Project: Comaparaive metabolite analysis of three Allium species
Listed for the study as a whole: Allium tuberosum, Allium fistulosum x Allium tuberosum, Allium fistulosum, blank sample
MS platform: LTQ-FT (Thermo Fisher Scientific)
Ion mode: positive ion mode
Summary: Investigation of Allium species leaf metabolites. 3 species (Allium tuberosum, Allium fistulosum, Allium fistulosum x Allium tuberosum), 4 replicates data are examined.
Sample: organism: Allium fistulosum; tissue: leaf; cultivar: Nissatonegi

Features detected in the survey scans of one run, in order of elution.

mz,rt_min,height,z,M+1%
308.000,35.87,2.2e4,-,-
591.241,35.87,2.1e4,-,-
972.879,35.87,1.3e4,-,-
810.845,35.93,1.5e4,-,-
391.113,35.93,1.0e4,-,-
818.413,35.96,1.8e4,-,-
378.028,35.96,1.8e4,-,-
215.850,35.96,1.6e4,-,-
380.043,36.00,1.3e4,-,-
377.041,36.03,6.0e4,-,-
935.332,36.03,3.1e4,-,-
541.281,36.03,3.0e4,-,-
540.605,36.03,1.8e4,3,87
810.468,36.03,1.1e4,-,-
224.012,36.06,6.6e4,-,-
1056.592,36.09,2.2e4,-,-
269.808,36.09,2.0e4,-,-
1495.687,36.09,1.9e4,-,-
419.441,36.09,1.2e4,-,-
380.022,36.09,1.1e4,-,-
359.748,36.12,1.8e4,-,-
142.097,36.16,2.8e4,-,-
241.074,36.19,6.9e4,-,-
376.042,36.19,4.9e4,-,-
810.934,36.19,4.1e4,-,-
578.311,36.19,3.0e4,-,-
812.419,36.19,2.5e4,-,-
315.089,36.22,3.2e4,-,-
309.997,36.22,2.2e4,-,-
599.419,36.25,1.1e4,-,-
694.401,36.28,3.8e4,-,-
142.097,36.28,2.0e4,-,-
389.105,36.28,1.7e4,-,-
1120.729,36.28,1.6e4,-,-
198.185,36.28,1.3e4,-,-
357.068,36.32,6.2e4,-,-
241.074,36.32,5.1e4,-,-
965.342,36.32,4.8e4,-,-
659.363,36.32,4.1e4,-,-
1131.466,36.32,3.4e4,-,-
236.184,36.35,6.0e4,-,-
1048.570,36.35,4.7e4,-,-
869.489,36.35,2.8e4,-,-
723.431,36.35,2.5e4,-,-
540.604,36.39,2.0e4,-,-
519.138,36.39,1.6e4,-,-
309.998,36.42,2.0e4,-,-
391.113,36.42,1.7e4,-,-
227.983,36.42,1.3e4,-,-
537.149,36.45,5.7e4,-,-
818.914,36.45,1.3e4,-,-
630.190,36.48,1.3e4,-,-
559.215,36.52,7.4e4,1,29
342.068,36.52,7.2e4,-,-
628.195,36.52,3.2e4,-,-
382.029,36.52,2.3e4,-,-
315.098,36.52,1.6e4,-,-
325.042,36.54,5.3e4,-,-
933.315,36.54,3.3e4,-,-
391.284,36.54,1.2e4,-,-
357.068,36.57,6.9e4,-,-
224.012,36.57,6.1e4,-,-
380.036,36.57,1.9e4,-,-
374.094,36.60,8.5e4,-,-
591.241,36.60,7.4e4,1,36
327.057,36.60,2.3e4,-,-
965.340,36.63,4.3e4,-,-
818.411,36.63,2.6e4,-,-
317.095,36.63,1.3e4,-,-
253.078,36.65,5.5e4,-,-
609.146,36.65,4.8e4,-,-
236.184,36.65,4.7e4,-,-
394.037,36.65,3.4e4,-,-
579.136,36.68,4.3e4,-,-
254.084,36.68,4.1e4,-,-
465.127,36.68,2.5e4,-,-
1495.672,36.71,3.4e4,-,-
387.180,36.74,6.7e4,-,-
995.452,36.74,6.4e4,-,-
810.374,36.74,4.3e4,-,-
435.063,36.74,4.2e4,-,-
315.086,36.74,2.8e4,-,-
617.420,36.74,2.5e4,-,-
376.042,36.77,4.3e4,-,-
811.452,36.77,1.9e4,-,-
142.097,36.79,3.2e4,-,-
609.260,36.85,5.6e4,-,-
309.047,36.85,2.8e4,-,-
271.188,36.85,2.4e4,-,-
280.248,36.87,6.9e4,-,-
241.074,36.87,4.4e4,-,-
266.235,36.87,3.8e4,-,-
558.920,36.87,2.6e4,-,-
489.036,36.87,2.2e4,-,-
332.316,36.89,3.4e4,-,-
344.319,36.89,2.4e4,-,-
409.031,36.89,2.3e4,-,-
294.264,36.92,2.9e4,-,-
382.029,36.92,1.8e4,-,-
266.228,36.92,1.4e4,-,-
315.096,36.94,5.6e4,-,-
349.131,36.94,4.4e4,-,-
1056.842,36.94,1.7e4,-,-
227.983,36.94,1.7e4,-,-
317.090,36.97,7.3e4,-,-
810.880,36.97,2.8e4,2,78
558.585,37.00,3.3e4,-,-
269.812,37.00,2.0e4,-,-
677.374,37.02,5.6e4,-,-
694.402,37.02,1.7e4,-,-
309.998,37.05,2.0e4,-,-
379.043,37.05,1.3e4,-,-
297.082,37.08,2.4e4,-,-
811.389,37.08,1.7e4,-,-
198.185,37.08,1.3e4,-,-
224.012,37.12,8.1e4,-,-
518.324,37.12,5.7e4,-,-
599.399,37.12,2.0e4,-,-
380.042,37.12,1.1e4,-,-
236.184,37.15,6.7e4,-,-
315.088,37.15,3.2e4,-,-
378.028,37.15,2.2e4,-,-
380.036,37.15,1.9e4,-,-
1016.581,37.15,1.8e4,-,-
463.137,37.15,1.5e4,-,-
1042.509,37.19,5.1e4,2,149
555.750,37.19,4.0e4,-,-
833.469,37.19,2.2e4,-,-
1016.520,37.19,1.7e4,-,-
380.022,37.19,1.1e4,-,-
397.310,37.22,3.9e4,-,-
601.234,37.22,3.6e4,-,-
415.321,37.22,3.1e4,-,-
608.072,37.22,1.9e4,-,-
1115.436,37.22,1.6e4,-,-
316.086,37.22,1.1e4,-,-
317.095,37.26,1.8e4,-,-
1118.690,37.26,1.4e4,-,-
309.047,37.29,4.8e4,-,-
142.097,37.29,2.6e4,-,-
490.718,37.29,1.9e4,-,-
609.310,37.29,1.7e4,-,-
1101.665,37.29,1.6e4,-,-
315.088,37.33,3.0e4,-,-
470.356,37.33,1.3e4,-,-
628.181,37.36,1.3e4,-,-
227.983,37.39,1.6e4,-,-
617.420,37.42,2.6e4,1,46
539.612,37.42,1.9e4,-,-
1495.672,37.42,1.7e4,-,-
391.284,37.49,1.9e4,-,-
269.809,37.49,1.5e4,-,-
1139.650,37.49,1.3e4,-,-
376.032,37.55,2.2e4,-,-
359.749,37.55,1.9e4,-,-
1120.729,37.55,1.4e4,-,-
389.101,37.55,1.2e4,-,-
469.354,37.59,5.2e4,-,-
389.116,37.59,2.6e4,-,-
378.025,37.59,2.2e4,-,-
464.134,37.59,1.8e4,-,-
315.081,37.59,1.1e4,-,-
390.111,37.62,7.4e4,1,28
376.042,37.62,4.8e4,-,-
540.612,37.65,8.1e4,-,-
315.089,37.65,3.1e4,-,-
563.056,37.65,1.7e4,-,-
378.029,37.65,1.5e4,-,-
317.090,37.72,8.0e4,-,-
518.324,37.72,3.4e4,-,-
316.088,37.72,1.2e4,-,-
380.025,37.72,1.1e4,-,-
1133.742,37.75,1.7e4,-,-
224.012,37.78,7.6e4,-,-
623.214,37.78,2.4e4,-,-
299.026,37.78,1.8e4,-,-
389.040,37.82,3.1e4,-,-
380.077,37.82,1.2e4,-,-
241.074,37.85,2.4e4,-,-
997.314,37.85,1.8e4,-,-
389.105,37.88,1.9e4,-,-
297.082,37.92,3.3e4,-,-
538.148,37.92,2.2e4,-,-
702.214,37.92,1.7e4,-,-
463.122,37.92,1.2e4,-,-
1102.666,37.92,1.0e4,-,-
610.294,37.95,3.8e4,-,-
142.097,37.95,2.4e4,-,-
625.276,37.95,1.4e4,-,-
376.043,37.98,4.9e4,-,-
378.039,37.98,3.9e4,-,-
481.157,37.98,1.5e4,-,-
810.844,38.05,1.9e4,-,-
280.248,38.05,1.3e4,-,-
389.121,38.08,1.2e4,-,-
612.289,38.08,1.1e4,-,-
315.088,38.11,3.7e4,-,-
541.281,38.11,3.4e4,-,-
1057.092,38.11,3.0e4,-,-
540.620,38.11,1.3e4,-,-
